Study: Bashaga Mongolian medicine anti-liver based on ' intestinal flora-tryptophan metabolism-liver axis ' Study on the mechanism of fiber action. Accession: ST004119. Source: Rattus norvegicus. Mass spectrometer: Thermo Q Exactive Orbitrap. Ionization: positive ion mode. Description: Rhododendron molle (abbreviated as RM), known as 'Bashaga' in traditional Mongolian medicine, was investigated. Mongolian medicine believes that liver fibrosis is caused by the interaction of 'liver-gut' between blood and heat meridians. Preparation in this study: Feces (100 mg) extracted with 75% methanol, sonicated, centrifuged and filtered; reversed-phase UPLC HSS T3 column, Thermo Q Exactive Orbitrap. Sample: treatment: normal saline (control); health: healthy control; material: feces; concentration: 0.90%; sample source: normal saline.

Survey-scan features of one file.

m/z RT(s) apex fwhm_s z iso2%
374.363 372 7.3e5 9 - -
323.258 372 6.2e5 9 - -
144.066 372 5.3e5 9 - -
518.325 372 4.1e5 9 - -
452.421 372 3.9e5 11 - -
499.340 372 3.8e5 13 - -
353.269 372 2.5e5 24 - -
363.252 372 2.0e5 13 - -
307.263 372 1.9e5 15 - -
389.249 372 1.3e5 15 - -
371.258 374 1.0e6 9 - -
389.269 374 9.0e5 9 1 -
390.322 374 8.6e5 13 1 -
123.041 374 4.4e5 306 - -
339.290 374 2.8e5 17 - -
515.276 374 2.4e5 15 - -
456.356 374 1.3e5 17 - -
286.311 376 1.6e6 13 1 -
630.406 376 1.2e6 13 1 -
295.191 376 1.0e6 9 - -
448.325 376 6.1e5 13 1 -
332.199 376 4.8e5 11 - -
598.307 376 4.6e5 11 - -
599.392 376 4.6e5 15 - -
331.191 376 4.5e5 9 - -
525.308 376 3.5e5 9 - -
417.337 376 2.5e5 11 - -
603.263 376 2.5e5 9 - -
403.248 376 2.1e5 11 - -
635.361 376 2.0e5 11 - -
151.076 376 2.0e5 13 - -
201.235 376 1.7e5 65 - -
613.379 376 1.7e5 11 - -
268.300 376 1.4e5 11 - -
412.255 376 1.3e5 48 - -
271.116 376 1.2e5 72 - -
112.979 376 1.2e5 48 - -
225.149 378 3.7e5 11 - -
281.295 378 3.6e5 13 - -
440.323 378 3.4e5 11 - -
298.246 378 3.2e5 20 - -
470.252 378 2.0e5 7 - -
393.262 378 1.6e5 13 - -
235.133 381 1.2e6 11 - -
367.300 381 1.0e6 9 1 -
461.364 381 1.0e6 7 - -
612.323 381 9.4e5 20 1 -
547.273 381 6.4e5 9 - -
445.278 381 5.8e5 13 - -
257.115 381 4.8e5 7 - -
779.367 381 4.5e5 15 1 -
405.312 381 3.8e5 13 - -
700.412 381 3.0e5 26 1 -
617.278 381 2.8e5 20 - -
333.205 381 2.7e5 13 - -
311.258 381 1.9e5 15 - -
293.248 381 1.3e5 11 - -
521.347 381 1.2e5 26 - -
116.071 381 1.2e5 24 - -
251.164 383 1.1e6 9 - -
774.412 383 9.9e5 13 1 -
879.547 383 6.0e5 9 1 -
423.271 383 5.3e5 9 - -
399.290 383 3.2e5 9 - -
517.351 383 2.8e5 26 - -
862.500 383 2.4e5 17 - -
484.242 383 1.8e5 17 - -
445.242 383 1.6e5 11 - -
411.272 383 1.3e5 11 - -
205.123 383 1.3e5 11 - -
545.323 383 1.2e5 30 - -
477.321 383 1.1e5 61 - -
452.277 385 2.3e6 11 1 -
473.327 385 2.0e6 11 1 -
462.259 385 1.9e6 11 1 -
177.164 385 1.7e6 11 1 -
413.342 385 1.0e6 11 1 -
105.034 385 9.3e5 9 - -
233.154 385 8.1e5 9 - -
494.325 385 7.4e5 11 1 -
401.342 385 6.0e5 11 - -
247.170 385 5.8e5 9 - -
395.331 385 4.7e5 11 - -
377.320 385 4.6e5 9 - -
187.148 385 4.4e5 9 - -
203.180 385 4.3e5 13 - -
201.164 385 4.1e5 11 - -
175.148 385 3.8e5 13 - -
173.133 385 3.7e5 13 - -
367.246 385 3.6e5 26 - -
219.138 385 3.3e5 13 - -
409.310 385 3.1e5 11 - -
193.159 385 3.0e5 13 - -
159.117 385 3.0e5 15 - -
327.253 385 2.7e5 13 - -
265.180 385 2.6e5 9 - -
501.356 385 2.6e5 37 - -
666.463 385 2.4e5 11 - -
145.101 385 2.4e5 15 - -
471.311 385 1.9e5 43 - -
433.295 385 1.7e5 17 - -
207.138 385 1.6e5 15 - -
519.330 385 1.4e5 33 - -
131.086 385 1.3e5 20 - -
217.159 385 1.1e5 20 - -
426.234 385 1.1e5 22 - -
407.331 387 1.4e6 13 1 -
358.332 387 8.0e5 9 - -
311.699 387 7.3e5 9 2 -
189.164 387 7.1e5 13 - -
300.290 387 6.8e5 11 - -
385.343 387 5.4e5 6 - -
356.353 387 4.9e5 9 - -
468.260 387 4.6e5 11 - -
463.342 387 4.5e5 20 - -
631.359 387 4.5e5 22 - -
112.520 387 3.7e5 43 - -
231.175 387 3.0e5 15 - -
566.348 387 2.8e5 9 - -
147.117 387 2.6e5 15 - -
473.289 387 2.6e5 9 - -
280.642 387 1.8e5 17 - -
291.232 387 1.6e5 33 - -
121.024 387 1.5e5 56 - -
415.285 387 1.4e5 13 - -
424.366 387 1.3e5 13 - -
446.335 387 1.1e5 13 - -
335.220 389 7.7e5 26 1 -
249.185 389 7.7e5 11 - -
328.321 389 6.7e5 11 - -
310.311 389 4.4e5 6 - -
200.228 389 4.3e5 61 - -
514.319 389 2.5e5 13 - -
353.248 389 2.5e5 9 - -
447.347 389 1.3e5 15 - -
102.128 389 1.2e5 67 - -
144.139 389 1.2e5 46 - -
411.289 391 4.2e5 9 - -
344.280 391 3.3e5 9 - -
447.311 391 1.5e5 72 - -
219.175 394 7.8e5 11 - -
289.629 394 2.0e5 17 - -
326.378 396 2.2e6 9 1 -
422.267 396 2.0e6 9 - -
415.212 396 1.7e6 11 1 -
251.128 396 1.5e6 9 - -
437.194 396 8.9e5 13 1 -
879.547 396 7.3e5 7 - -
391.336 396 4.1e5 11 - -
110.522 396 3.9e5 11 - -
440.309 396 3.8e5 13 - -
337.274 396 3.6e5 11 - -
233.190 396 3.5e5 11 - -
260.129 396 3.5e5 20 - -
268.115 396 3.1e5 20 - -
265.180 396 3.1e5 11 - -
205.159 396 2.5e5 11 - -
309.243 396 1.9e5 26 - -
397.347 396 1.8e5 37 - -
207.175 396 1.7e5 24 - -
537.224 396 1.7e5 17 - -
285.243 396 1.5e5 9 - -
203.971 396 1.3e5 48 - -
130.522 396 1.1e5 20 - -
527.850 396 1.1e5 20 - -
325.238 398 1.7e6 9 - -
445.368 398 1.5e6 9 1 -
277.180 398 8.4e5 9 - -
307.227 398 4.9e5 13 - -
102.536 398 4.8e5 104 - -
331.207 398 4.4e5 72 2 -
674.469 398 3.2e5 11 - -
261.222 398 2.3e5 22 - -
515.297 398 2.3e5 15 - -
632.362 398 2.1e5 22 - -
355.285 398 1.9e5 13 - -
136.062 398 1.7e5 15 - -
200.225 398 1.6e5 26 - -
167.999 398 1.4e5 15 - -
137.060 398 1.3e5 15 - -
131.156 398 1.3e5 37 - -
381.316 398 1.2e5 26 - -
198.018 398 1.2e5 43 - -
230.140 398 1.2e5 61 - -
384.238 398 1.2e5 35 - -
125.965 398 1.1e5 54 - -
181.988 398 1.1e5 13 - -
455.316 400 1.1e6 9 1 -
337.237 400 9.8e5 11 - -
393.261 400 8.4e5 17 - -
300.326 400 6.6e5 9 - -
333.206 400 3.9e5 9 - -
263.237 400 3.5e5 13 - -
339.252 400 2.4e5 11 - -
466.353 400 1.7e5 11 - -
437.305 400 1.7e5 11 - -
482.325 402 6.0e5 9 - -
427.285 402 4.1e5 9 - -
415.188 404 8.0e5 9 - -
112.520 404 2.7e5 11 - -
457.368 407 1.6e6 17 1 -
436.282 407 1.4e6 9 1 -
170.097 407 1.3e6 9 - -
439.357 407 1.3e6 13 - -
459.347 407 1.0e6 11 1 -
177.164 407 7.7e5 11 - -
324.217 407 7.1e5 6 - -
411.359 407 6.7e5 11 - -
421.347 407 5.5e5 9 - -
323.128 407 4.1e5 11 - -
311.222 407 4.0e5 26 - -
591.336 407 3.8e5 11 - -
656.349 407 3.6e5 11 - -
349.237 407 2.5e5 11 - -
497.324 407 1.9e5 35 - -
505.353 407 1.8e5 22 - -
155.107 407 1.7e5 26 - -
236.173 407 1.7e5 24 - -
195.138 409 2.1e6 9 - -
229.195 409 1.9e6 9 - -
490.246 409 1.9e6 9 1 33
221.154 409 1.8e6 9 - -
189.164 409 1.8e6 9 - -
275.201 409 1.7e6 9 - -
423.326 409 1.6e6 17 1 -
247.170 409 1.6e6 9 - -
203.180 409 1.5e6 9 - -
257.154 409 1.4e6 6 2 -
353.269 409 1.4e6 19 - -
147.117 409 1.4e6 9 - -
201.164 409 1.3e6 9 - -
175.148 409 1.3e6 11 - -
161.133 409 1.3e6 9 - -
135.117 409 1.3e6 9 - -
261.185 409 1.0e6 6 - -
832.454 409 9.6e5 13 1 -
665.460 409 9.4e5 11 1 -
149.133 409 9.1e5 9 - -
502.293 409 9.0e5 9 - -
181.122 409 8.9e5 11 - -
263.201 409 8.8e5 11 - -
133.101 409 8.7e5 11 - -
207.138 409 8.4e5 9 - -
488.246 409 8.4e5 9 - -
301.216 409 8.1e5 9 - -
119.086 409 7.4e5 9 - -
529.250 409 6.7e5 6 - -
163.148 409 6.7e5 9 - -
688.448 409 6.5e5 13 1 -
248.149 409 6.2e5 11 - -
121.102 409 6.1e5 9 - -
395.331 409 5.6e5 11 - -
249.185 409 5.5e5 11 - -
145.101 409 5.5e5 9 - -
167.107 409 5.2e5 6 - -
257.226 409 4.8e5 9 - -
159.117 409 4.7e5 11 - -
131.086 409 4.6e5 6 - -
193.123 409 4.6e5 9 - -
187.148 409 4.5e5 9 - -
588.330 409 4.5e5 6 - -
107.086 409 4.5e5 11 - -
287.201 409 4.3e5 6 - -
165.091 409 4.1e5 11 - -
663.444 409 3.9e5 13 - -
110.522 409 3.8e5 17 - -
177.128 409 3.7e5 8 - -
173.133 409 3.7e5 13 - -
566.347 409 3.7e5 6 - -
217.195 409 3.5e5 11 - -
163.112 409 3.4e5 15 - -
189.128 409 3.1e5 13 - -
477.320 409 2.9e5 15 - -
453.336 409 2.9e5 17 - -
223.169 409 2.8e5 11 - -
837.408 409 2.7e5 15 - -
199.181 409 2.6e5 219 - -
151.112 409 2.6e5 15 - -
519.331 409 2.5e5 17 - -
449.288 409 2.4e5 19 - -
461.327 409 2.4e5 45 - -
233.154 409 1.7e5 26 - -
469.293 411 1.9e6 19 - -
291.196 411 1.8e6 11 - -
309.206 411 1.4e6 11 1 -
599.370 411 1.2e6 8 - -
564.332 411 1.1e6 11 1 -
568.340 411 8.1e5 11 - -
273.185 411 5.9e5 11 - -
174.055 411 5.1e5 11 - -
546.323 411 5.0e5 11 - -
483.309 411 3.9e5 11 - -
302.186 411 3.5e5 35 2 -
487.288 411 3.4e5 8 - -
481.330 411 2.7e5 9 - -
128.050 411 2.5e5 11 - -
603.365 411 2.3e5 22 - -
229.159 411 2.0e5 8 - -
503.371 411 1.9e5 24 - -
385.274 411 1.8e5 13 - -
491.276 411 1.6e5 19 - -
251.201 411 1.4e5 30 - -
513.320 411 1.4e5 15 - -
337.253 413 1.5e6 9 - -
542.321 413 1.5e6 11 1 -
413.266 413 1.4e6 6 - -
371.241 413 1.2e6 9 - -
670.365 413 9.0e5 26 1 -
331.248 413 9.0e5 6 - -
345.205 413 3.1e5 19 - -
358.332 413 3.0e5 11 - -
437.327 413 2.2e5 11 - -
409.296 413 2.2e5 26 - -
327.253 413 2.1e5 11 - -
758.453 413 2.1e5 35 - -
205.123 413 2.0e5 13 - -
675.320 413 2.0e5 22 - -
489.320 413 1.8e5 41 - -
501.320 413 1.6e5 11 - -
133.530 413 1.5e5 26 - -
427.358 415 2.2e6 9 - -
277.216 415 1.6e6 22 1 -
544.341 415 1.4e6 9 1 -
409.347 415 1.3e6 11 1 -
281.248 415 6.2e5 9 - -
335.220 415 4.7e5 15 - -
339.252 415 3.5e5 6 - -
605.313 415 3.3e5 6 - -
405.315 415 2.1e5 17 - -
237.149 415 1.9e5 41 - -
263.164 417 1.9e6 9 - -
415.188 417 9.9e5 9 - -
427.321 417 6.3e5 11 - -
437.171 417 2.9e5 19 - -
466.293 417 2.1e5 19 - -
137.096 417 1.2e5 19 - -
479.337 417 1.1e5 46 - -
293.211 419 1.5e6 15 1 -
437.342 419 1.4e6 9 1 -
498.328 419 1.3e6 11 - -
455.352 419 1.1e6 11 1 -
424.283 419 9.1e5 11 1 -
441.373 419 6.6e5 13 - -
112.520 419 3.1e5 20 - -
342.337 419 2.0e5 9 - -
225.030 419 1.6e5 52 - -
125.965 419 1.2e5 91 - -
391.246 422 1.2e6 13 1 -
184.003 422 3.4e5 24 - -
526.302 422 2.5e5 11 - -
130.154 422 1.8e5 113 - -
113.035 422 1.7e5 117 - -
416.325 422 1.7e5 15 - -
468.369 422 1.6e5 17 - -
151.036 422 1.5e5 61 - -
475.342 422 1.3e5 33 - -
155.993 422 1.3e5 13 - -
545.323 422 1.1e5 15 - -
439.321 424 1.9e6 11 1 -
394.278 424 1.6e6 9 1 -
417.296 424 1.0e6 9 - -
393.315 424 5.9e5 9 - -
689.400 424 4.7e5 41 1 -
197.096 424 3.4e5 11 - -
195.081 424 3.1e5 15 - -
209.096 424 3.0e5 11 - -
110.522 424 2.4e5 15 - -
170.981 424 1.2e5 13 - -
413.342 424 1.1e5 11 - -
411.326 426 7.9e5 13 - -
239.164 426 3.6e5 9 - -
657.361 426 1.3e5 13 - -
200.201 428 1.6e6 9 - -
493.293 428 1.3e6 22 1 -
358.368 428 1.1e6 9 1 -
511.304 428 1.0e6 22 1 -
339.290 428 8.3e5 30 1 -
417.337 428 8.2e5 9 1 -
475.283 428 7.2e5 22 - -
533.286 428 4.0e5 20 - -
426.344 428 3.5e5 11 - -
524.378 428 2.7e5 9 - -
473.363 428 2.5e5 24 - -
407.330 428 2.2e5 20 - -
449.327 428 2.1e5 30 - -
317.063 428 1.8e5 15 - -
496.340 430 2.1e6 9 1 -
459.348 430 2.1e6 13 1 -
484.266 430 9.1e5 15 - -
360.228 430 4.3e5 100 - -
197.154 430 4.3e5 17 - -
386.327 430 4.0e5 7 - -
401.288 430 3.9e5 9 - -
480.368 430 3.1e5 11 - -
441.301 430 2.2e5 39 - -
331.709 430 1.9e5 63 - -
439.284 430 1.8e5 15 - -
397.347 430 1.7e5 9 - -
410.314 430 1.1e5 9 - -
399.326 433 1.2e6 13 1 -
